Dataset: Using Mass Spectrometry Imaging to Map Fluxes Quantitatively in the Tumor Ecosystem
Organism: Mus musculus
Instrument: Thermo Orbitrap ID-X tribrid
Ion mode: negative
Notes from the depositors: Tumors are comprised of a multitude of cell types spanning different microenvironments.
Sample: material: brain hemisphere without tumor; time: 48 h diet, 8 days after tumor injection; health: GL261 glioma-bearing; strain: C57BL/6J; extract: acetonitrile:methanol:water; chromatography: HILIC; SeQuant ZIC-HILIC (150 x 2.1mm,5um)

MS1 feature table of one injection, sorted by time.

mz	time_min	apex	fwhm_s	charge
372.031	5.59	1.8e4	13	-
358.046	5.59	1.7e4	9	-
174.015	5.59	1.7e4	18	1
253.002	5.59	1.6e4	13	-
132.868	5.59	1.6e4	13	-
181.072	5.59	1.5e4	7	-
385.063	5.59	1.1e4	20	-
125.900	5.59	1.1e4	24	-
356.976	5.59	1.1e4	19	1
115.002	5.59	1.0e4	13	-
85.030	5.59	1.0e4	32	-
234.992	5.59	9.4e3	13	-
125.900	5.59	9.0e3	43	-
71.014	5.59	8.6e3	17	-
278.999	5.59	6.3e3	17	-
117.019	5.59	4.8e3	23	-
393.014	5.59	4.1e3	13	-
194.869	5.59	4.1e3	11	-
389.013	5.59	3.3e3	13	-
386.113	5.59	2.7e3	17	-
201.021	5.59	2.3e3	13	-
191.056	5.59	2.3e3	20	-
274.921	5.59	2.2e3	9	-
159.066	5.59	2.1e3	19	-
174.333	5.59	1.9e3	13	-
562.145	5.59	1.9e3	9	-
197.007	5.62	1.5e4	19	-
173.495	5.62	9.4e3	23	-
156.946	5.62	8.2e3	21	-
102.056	5.62	7.0e3	17	-
374.042	5.62	6.3e3	9	-
75.009	5.62	4.9e3	24	-
434.954	5.62	4.5e3	19	-
175.014	5.62	4.2e3	13	-
571.054	5.62	3.8e3	11	1
148.040	5.62	3.1e3	15	-
274.951	5.62	3.0e3	19	-
171.139	5.62	2.7e3	63	-
395.021	5.62	2.5e3	15	-
175.007	5.62	2.2e3	15	-
240.997	5.62	2.0e3	15	-
355.968	5.62	1.9e3	15	-
173.046	5.62	1.8e3	17	-
138.860	5.62	1.4e3	13	-
367.052	5.65	1.4e4	13	1
111.009	5.65	5.2e3	11	-
162.982	5.65	2.3e3	18	-
355.980	5.65	2.2e3	20	-
189.040	5.65	1.8e3	22	-
260.003	5.65	1.5e3	8	-
195.051	5.68	1.2e4	9	-
78.967	5.68	4.8e3	28	-
386.066	5.68	1.5e3	22	-
89.024	5.71	1.3e4	13	-
194.905	5.71	1.2e4	9	-
288.120	5.71	7.3e3	11	-
80.975	5.71	2.7e3	20	-
101.061	5.71	2.2e3	26	-
159.030	5.75	9.4e3	8	-
99.926	5.75	7.1e3	13	-
157.014	5.75	6.8e3	10	-
173.957	5.75	6.7e3	8	-
572.082	5.75	4.3e3	10	-
237.062	5.75	2.3e3	21	-
169.098	5.75	2.2e3	30	-
263.071	5.75	2.1e3	10	-
352.961	5.75	1.9e3	13	-
258.921	5.75	1.9e3	15	-
95.025	5.75	1.3e3	28	-
155.947	5.78	9.5e3	8	1
198.954	5.78	4.3e3	15	-
96.970	5.78	2.6e3	38	-
93.009	5.78	2.4e3	53	-
188.939	5.78	2.1e3	10	-
104.035	5.78	1.8e3	10	-
236.005	5.78	1.8e3	15	-
114.020	5.78	1.5e3	40	-
118.927	5.78	1.4e3	6	-
159.030	5.81	2.1e4	8	-
194.940	5.81	1.6e4	12	-
336.899	5.81	1.3e4	12	-
173.957	5.81	1.2e4	8	1
292.892	5.81	1.2e4	12	-
174.957	5.81	1.1e4	15	-
310.902	5.81	9.5e3	10	1
313.931	5.81	9.0e3	12	-
276.932	5.81	7.3e3	12	-
174.955	5.81	6.7e3	12	-
100.986	5.81	6.0e3	19	-
134.047	5.81	5.9e3	19	-
176.929	5.81	5.7e3	14	-
306.077	5.81	5.3e3	14	-
414.876	5.81	5.0e3	10	-
132.030	5.81	4.7e3	12	-
233.924	5.81	4.6e3	10	-
474.842	5.81	4.5e3	8	1
144.975	5.81	4.4e3	15	-
234.933	5.81	4.3e3	10	-
267.073	5.81	4.2e3	14	-
147.028	5.81	4.0e3	19	-
166.957	5.81	3.9e3	12	-
155.002	5.81	3.7e3	17	-
99.020	5.81	3.6e3	37	-
134.973	5.81	3.4e3	14	-
396.865	5.81	3.3e3	10	-
281.249	5.81	3.1e3	27	-
335.902	5.81	3.1e3	8	-
302.073	5.81	3.0e3	12	-
370.869	5.81	3.0e3	10	-
199.025	5.81	2.9e3	15	-
107.934	5.81	2.9e3	8	-
237.951	5.81	2.6e3	12	-
350.861	5.81	2.5e3	8	-
255.229	5.81	2.4e3	12	-
337.898	5.81	2.4e3	12	-
162.982	5.81	2.3e3	17	-
358.880	5.81	2.1e3	12	-
298.914	5.81	2.1e3	10	-
116.035	5.81	2.0e3	28	-
275.935	5.81	2.0e3	8	-
175.061	5.81	2.0e3	17	-
293.891	5.81	1.9e3	12	-
201.040	5.81	1.9e3	10	-
143.108	5.81	1.9e3	14	-
195.939	5.81	1.8e3	8	-
332.884	5.81	1.7e3	10	-
178.963	5.81	1.5e3	8	-
338.895	5.81	1.5e3	12	-
250.037	5.81	1.5e3	8	-
294.889	5.81	1.4e3	8	-
366.034	5.81	1.3e3	10	-
390.981	5.81	1.3e3	10	-
93.001	5.84	2.5e4	78	-
101.024	5.84	1.6e4	25	-
128.035	5.84	1.3e4	24	-
272.883	5.84	9.5e3	13	1
195.906	5.84	8.5e3	13	1
131.035	5.84	6.4e3	17	-
98.025	5.84	5.3e3	40	-
383.114	5.84	5.1e3	10	-
117.929	5.84	4.7e3	17	-
96.985	5.84	4.5e3	30	-
239.077	5.84	4.3e3	12	-
102.056	5.84	4.3e3	13	-
111.009	5.84	4.1e3	12	-
236.953	5.84	3.9e3	12	1
115.040	5.84	3.6e3	15	-
146.046	5.84	3.5e3	15	-
364.985	5.84	3.4e3	12	-
135.030	5.84	3.2e3	30	-
80.975	5.84	3.1e3	10	-
80.965	5.84	3.0e3	17	-
179.056	5.84	2.8e3	14	-
170.997	5.84	2.7e3	8	-
382.996	5.84	2.6e3	10	-
122.968	5.84	2.5e3	14	-
290.894	5.84	2.0e3	10	-
149.046	5.84	1.6e3	28	-
94.991	5.84	1.4e3	15	-
236.929	5.84	1.4e3	10	-
195.051	5.87	1.9e4	12	1
110.984	5.87	1.3e4	17	-
156.944	5.87	6.6e3	14	-
92.022	5.87	6.1e3	24	-
75.009	5.87	4.4e3	17	-
145.051	5.87	3.4e3	26	-
99.009	5.87	3.4e3	8	-
192.911	5.87	3.2e3	10	-
114.934	5.87	2.6e3	15	-
111.020	5.87	2.3e3	65	-
87.045	5.87	2.0e3	53	-
118.918	5.87	2.0e3	8	-
97.041	5.87	1.4e3	32	-
79.957	5.91	2.0e4	8	-
375.950	5.91	8.7e3	8	-
88.040	5.91	8.4e3	28	-
118.050	5.91	7.2e3	12	-
231.099	5.91	6.1e3	10	-
217.035	5.91	3.8e3	19	-
266.940	5.91	3.7e3	8	-
335.096	5.91	3.5e3	9	-
298.972	5.91	2.5e3	8	-
188.963	5.91	2.3e3	6	-
163.025	5.91	2.3e3	17	-
148.033	5.91	2.3e3	21	-
100.926	5.91	1.6e3	13	-
364.093	5.94	3.9e3	8	-
493.052	5.94	2.2e3	13	-
300.040	5.94	1.9e3	9	-
110.984	5.97	7.8e3	7	-
106.981	5.97	7.3e3	7	-
105.936	5.97	5.0e3	9	-
74.025	5.97	4.8e3	25	-
119.054	5.97	4.1e3	11	-
236.000	5.97	2.5e3	13	-
458.048	5.97	2.5e3	7	-
210.911	5.97	1.6e3	7	-
202.072	5.97	1.5e3	7	-
124.003	6.00	8.5e3	9	-
125.004	6.03	1.5e4	14	-
161.045	6.03	8.9e3	9	-
874.101	6.03	4.8e3	11	-
81.962	6.03	4.7e3	11	-
196.895	6.03	2.4e3	9	-
124.422	6.03	1.4e3	7	-
721.103	6.06	2.4e4	9	1
106.981	6.06	2.2e4	11	-
624.069	6.06	2.0e4	11	1
749.084	6.06	1.4e4	9	-
693.122	6.06	1.3e4	9	-
846.119	6.06	1.1e4	7	1
501.047	6.06	8.1e3	13	-
164.000	6.06	7.8e3	14	-
124.002	6.06	7.5e3	7	-
167.997	6.06	5.1e3	11	-
874.087	6.06	3.5e3	7	-
124.012	6.06	3.4e3	16	-
124.042	6.06	3.3e3	9	-
751.080	6.06	3.0e3	9	-
74.991	6.06	2.9e3	32	-
445.981	6.06	2.9e3	11	-
123.972	6.06	2.8e3	9	-
273.000	6.06	2.6e3	14	-
124.014	6.06	2.6e3	12	-
118.918	6.06	2.5e3	7	-
84.009	6.06	2.2e3	42	-
123.595	6.06	1.5e3	13	-
86.515	6.06	1.4e3	14	-
78.958	6.09	2.2e4	16	1
125.005	6.09	1.7e4	9	1
134.047	6.09	8.1e3	19	-
124.015	6.09	4.4e3	11	-
86.514	6.09	4.0e3	14	-
124.040	6.09	3.9e3	23	-
124.000	6.09	3.4e3	9	-
818.139	6.09	3.3e3	9	-
124.016	6.09	3.3e3	11	-
123.998	6.09	3.0e3	13	-
368.037	6.09	2.8e3	16	-
117.019	6.09	2.6e3	13	-
149.987	6.09	2.3e3	12	-
254.034	6.09	2.3e3	14	-
123.997	6.09	1.8e3	14	-
189.088	6.09	1.6e3	7	-
101.024	6.12	9.6e3	7	-
506.126	6.12	8.1e3	7	-
85.030	6.12	5.0e3	9	-
191.056	6.12	3.3e3	19	-
124.017	6.12	3.3e3	12	-
207.990	6.12	3.1e3	18	-
93.973	6.12	2.9e3	20	-
403.557	6.12	2.2e3	11	-
135.045	6.12	1.9e3	30	-
143.915	6.12	1.4e3	33	-
152.533	6.15	1.0e4	12	-
172.958	6.15	6.4e3	9	-
181.027	6.15	3.8e3	9	-
239.115	6.15	2.3e3	11	-
242.080	6.18	1.4e4	9	-
302.101	6.18	1.4e4	9	-
152.996	6.18	1.2e4	11	-
277.059	6.18	8.7e3	7	-
175.024	6.18	7.9e3	11	-
226.049	6.18	5.1e3	9	-
316.116	6.18	4.8e3	11	-
125.900	6.18	4.5e3	18	-
96.970	6.18	4.4e3	16	-
653.139	6.18	3.5e3	12	-
96.985	6.18	3.0e3	20	-
172.010	6.18	2.8e3	11	-
149.047	6.18	2.1e3	23	-
143.035	6.18	2.0e3	45	-
125.018	6.18	1.9e3	7	-
131.059	6.21	1.5e4	7	-
112.985	6.21	1.4e4	26	-
218.067	6.21	1.4e4	9	-
386.147	6.21	1.2e4	7	-
145.014	6.21	1.1e4	12	-
156.946	6.21	6.1e3	7	-
85.029	6.21	5.8e3	7	-
255.077	6.21	5.3e3	7	-
130.051	6.21	5.2e3	14	-
219.051	6.21	4.6e3	10	-
93.019	6.21	4.2e3	36	-
177.040	6.21	3.9e3	11	-
214.044	6.21	3.0e3	7	-
241.072	6.21	2.5e3	7	-
189.040	6.21	2.1e3	16	-
71.014	6.21	1.9e3	18	-
143.108	6.21	1.8e3	25	-
392.201	6.24	2.5e4	7	-
91.021	6.24	2.3e4	35	-
568.216	6.24	2.2e4	9	1
283.114	6.24	1.8e4	9	-
89.024	6.24	1.5e4	9	-
89.043	6.24	8.6e3	9	-
152.044	6.24	8.6e3	10	-
76.519	6.24	8.5e3	12	-
105.936	6.24	8.0e3	12	-
288.066	6.24	6.2e3	12	-
77.970	6.24	5.8e3	14	-
114.936	6.24	2.9e3	10	-
179.056	6.24	2.9e3	12	-
254.078	6.24	2.9e3	10	-
97.028	6.24	2.8e3	14	-
110.025	6.24	1.7e3	20	-
128.034	6.26	1.9e4	7	-
613.162	6.26	1.2e4	9	1
403.149	6.26	6.4e3	9	-
699.287	6.26	6.3e3	7	-
830.355	6.26	5.2e3	9	-
127.051	6.26	4.5e3	5	-
324.094	6.26	2.7e3	9	-
337.078	6.26	2.1e3	14	-
309.070	6.26	1.9e3	9	-
173.045	6.26	1.7e3	18	-
88.044	6.26	1.7e3	9	-
168.027	6.29	1.8e4	7	-
408.186	6.29	1.6e4	9	-
299.098	6.29	1.0e4	7	-
328.058	6.29	9.7e3	12	-
173.009	6.29	6.2e3	10	-
277.115	6.29	6.1e3	7	-
540.056	6.29	6.0e3	10	-
146.039	6.29	5.3e3	14	-
99.020	6.29	3.9e3	50	-
74.991	6.29	3.8e3	18	-
116.072	6.29	2.3e3	26	-
73.568	6.29	2.1e3	9	-
146.027	6.29	1.6e3	9	-
73.567	6.29	1.4e3	9	-
175.025	6.32	1.8e4	10	-
129.019	6.32	1.1e4	16	-
144.067	6.32	9.9e3	10	-
809.152	6.32	9.6e3	7	1
793.175	6.32	7.2e3	5	-
293.100	6.32	6.8e3	9	-
78.967	6.32	4.2e3	19	-
245.971	6.32	3.9e3	10	-
92.025	6.32	3.4e3	10	-
116.035	6.32	2.8e3	28	-
357.134	6.32	1.9e3	9	-
128.030	6.32	1.7e3	12	-
113.055	6.32	1.5e3	19	-
147.043	6.35	1.7e4	12	-
145.059	6.35	1.2e4	19	-
75.009	6.35	4.9e3	10	-
170.046	6.35	3.3e3	10	-
184.002	6.35	2.6e3	9	-
100.934	6.35	2.5e3	12	-
475.113	6.35	2.2e3	7	-
145.518	6.35	2.2e3	9	-
201.981	6.35	2.0e3	10	-
99.926	6.38	4.5e3	14	-
146.088	6.38	3.7e3	9	-
189.040	6.41	9.0e3	11	-
194.906	6.41	8.1e3	11	-
231.062	6.41	8.0e3	11	-
337.063	6.41	7.5e3	7	-
183.971	6.41	4.5e3	11	-
146.032	6.41	3.5e3	7	-
205.035	6.41	3.4e3	12	-
146.035	6.41	3.1e3	14	-
267.073	6.41	2.5e3	7	-
100.040	6.41	1.8e3	21	-
174.957	6.44	1.2e4	25	-
146.057	6.44	6.2e3	11	-
261.073	6.44	5.8e3	9	-
293.042	6.44	3.9e3	5	-
115.003	6.44	3.8e3	7	-
221.067	6.44	3.4e3	9	-
100.986	6.44	2.6e3	16	-
127.050	6.47	1.1e4	7	-
156.030	6.47	9.0e3	5	-
96.969	6.47	8.7e3	18	-
112.040	6.47	6.6e3	7	-
172.958	6.47	4.9e3	14	-
129.056	6.47	2.4e3	21	-
110.025	6.47	1.7e3	9	-
97.041	6.47	1.5e3	25	-
167.044	6.50	1.8e4	11	-
146.059	6.50	1.1e4	9	-
75.962	6.50	9.8e3	30	-
146.063	6.50	7.7e3	11	-
77.970	6.50	6.6e3	18	-
128.055	6.50	5.1e3	9	-
101.072	6.50	4.5e3	9	-
178.051	6.50	3.7e3	32	-
90.028	6.50	2.5e3	21	-
86.025	6.50	2.5e3	16	-
109.041	6.50	2.1e3	21	-
112.052	6.53	1.8e4	14	-
101.024	6.53	1.3e4	11	-
75.009	6.53	7.2e3	14	-
104.043	6.53	7.2e3	21	-
174.057	6.53	6.3e3	14	-
74.991	6.53	5.8e3	12	-
145.056	6.53	3.3e3	7	-
365.135	6.53	2.8e3	10	-
84.045	6.53	2.1e3	19	-
